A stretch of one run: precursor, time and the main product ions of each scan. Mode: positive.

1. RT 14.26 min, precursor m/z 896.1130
• [896.1157,1.000]
• [615.5133,0.062]
• [808.7043,0.060]
• [760.8429,0.049]
• [559.3611,0.044]
• [892.5860,0.040]
• [816.3446,0.033]
• [477.5077,0.032]

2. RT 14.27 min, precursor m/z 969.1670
• [969.1621,1.000]
• [113.1006,0.135]
• [731.1349,0.117]
• [830.5685,0.087]
• [783.6141,0.078]
• [941.9310,0.060]

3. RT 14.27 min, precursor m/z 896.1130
• [896.1216,1.000]
• [818.6326,0.070]
• [490.7738,0.047]
• [311.1671,0.045]
• [861.8813,0.045]
• [846.0413,0.043]
• [245.1460,0.038]
• [501.3108,0.038]
• [747.6113,0.038]

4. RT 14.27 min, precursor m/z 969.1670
• [969.1699,1.000]
• [873.2662,0.071]
• [632.4946,0.056]
• [672.7908,0.056]
• [951.8380,0.056]
• [335.1862,0.052]
• [895.6466,0.045]
• [898.6785,0.045]
• [579.0726,0.043]
• [785.7690,0.039]
• [916.8157,0.039]

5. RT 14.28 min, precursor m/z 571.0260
• [177.1144,1.000]
• [372.2228,0.717]
• [145.0951,0.583]
• [89.0656,0.483]
• [473.3708,0.350]
• [514.3850,0.350]
• [140.1099,0.333]
• [211.1574,0.333]
• [527.3410,0.317]
• [373.2327,0.300]

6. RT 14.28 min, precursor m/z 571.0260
• [312.3069,1.000]
• [533.3619,0.653]
• [280.2588,0.612]
• [89.0603,0.490]
• [167.1069,0.490]
• [371.2223,0.449]
• [151.1443,0.408]
• [210.1452,0.367]

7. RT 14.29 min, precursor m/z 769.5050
• [769.4962,1.000]
• [734.6224,0.633]
• [529.4517,0.265]
• [100.1180,0.240]
• [664.9843,0.231]
• [491.4101,0.214]
• [553.3612,0.205]
• [660.5719,0.205]
• [124.0801,0.188]
• [725.5430,0.188]
• [608.0660,0.180]
• [508.5053,0.171]
• [535.3489,0.163]
• [484.3155,0.154]
• [735.5322,0.154]
• [756.6115,0.154]

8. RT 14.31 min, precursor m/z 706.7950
• [706.8052,1.000]
• [467.4029,0.171]
• [554.8605,0.124]
• [88.0781,0.119]
• [124.1213,0.119]
• [643.5232,0.114]
• [628.8577,0.105]
• [490.3149,0.100]
• [233.2199,0.095]
• [545.5074,0.095]
• [633.4459,0.095]
• [453.4420,0.090]
• [354.3214,0.086]
• [607.3921,0.086]
• [616.4106,0.086]

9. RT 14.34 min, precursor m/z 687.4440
• [327.2531,1.000]
• [357.0824,0.805]
• [432.0984,0.597]
• [285.0556,0.574]
• [431.0833,0.563]
• [433.1019,0.529]
• [432.0807,0.506]
• [587.4450,0.368]
• [235.1331,0.322]
• [527.3988,0.310]
• [430.0883,0.287]
• [399.3607,0.276]
• [493.0544,0.276]
• [345.0134,0.264]
• [343.0245,0.249]
• [327.3163,0.241]
• [148.1169,0.230]
• [344.0196,0.230]
• [359.0546,0.230]
• [429.0863,0.230]
• [429.1004,0.230]
• [101.0662,0.218]
• [225.0595,0.218]
• [265.9954,0.218]
• [212.1451,0.207]
• [282.0529,0.207]
• [343.0133,0.207]
• [394.4190,0.207]

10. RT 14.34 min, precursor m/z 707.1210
• [616.4434,1.000]
• [661.5209,0.586]
• [546.4546,0.557]
• [665.3702,0.543]
• [157.1224,0.529]
• [664.4278,0.529]
• [441.3043,0.500]
• [557.5018,0.471]
• [618.4465,0.386]
• [404.2997,0.371]
• [608.3942,0.371]
• [669.4304,0.371]
• [340.2955,0.329]
• [663.4691,0.329]
• [622.3868,0.300]
• [133.0999,0.286]
• [177.1120,0.286]
• [384.1985,0.286]
• [484.0388,0.286]
• [326.2351,0.257]
• [643.9073,0.257]
• [651.2347,0.257]

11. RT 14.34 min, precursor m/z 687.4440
• [687.4418,1.000]
• [432.0869,0.498]
• [327.2446,0.472]
• [429.0934,0.416]
• [430.1005,0.296]
• [368.7573,0.271]
• [232.1650,0.264]
• [433.0925,0.246]
• [503.3214,0.246]
• [60.0598,0.214]
• [431.1075,0.189]
• [342.0340,0.183]
• [527.4063,0.176]
• [357.0591,0.157]
• [209.0258,0.145]
• [527.3873,0.139]
• [336.3228,0.132]
• [430.0710,0.132]
• [644.5374,0.132]
• [133.0850,0.126]
• [370.2612,0.126]
• [374.1166,0.126]
• [89.0535,0.120]
• [459.2814,0.120]
• [460.2991,0.120]
• [133.0728,0.113]
• [210.0266,0.113]
• [224.0855,0.113]

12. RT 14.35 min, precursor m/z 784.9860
• [700.4822,1.000]
• [636.0220,0.973]
• [528.9160,0.763]
• [705.5171,0.763]
• [421.8208,0.710]
• [553.3572,0.710]
• [579.5334,0.684]
• [608.8170,0.658]
• [754.9876,0.658]
• [211.2025,0.631]
• [668.5235,0.579]
• [654.4451,0.526]
• [283.2935,0.474]
• [484.3695,0.474]
• [702.9628,0.474]

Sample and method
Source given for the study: cover crops
Preparation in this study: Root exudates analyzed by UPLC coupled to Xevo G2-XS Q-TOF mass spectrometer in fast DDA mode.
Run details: material: root exudate
Title: CoverCrop RootExudates LCMS/MS DDA
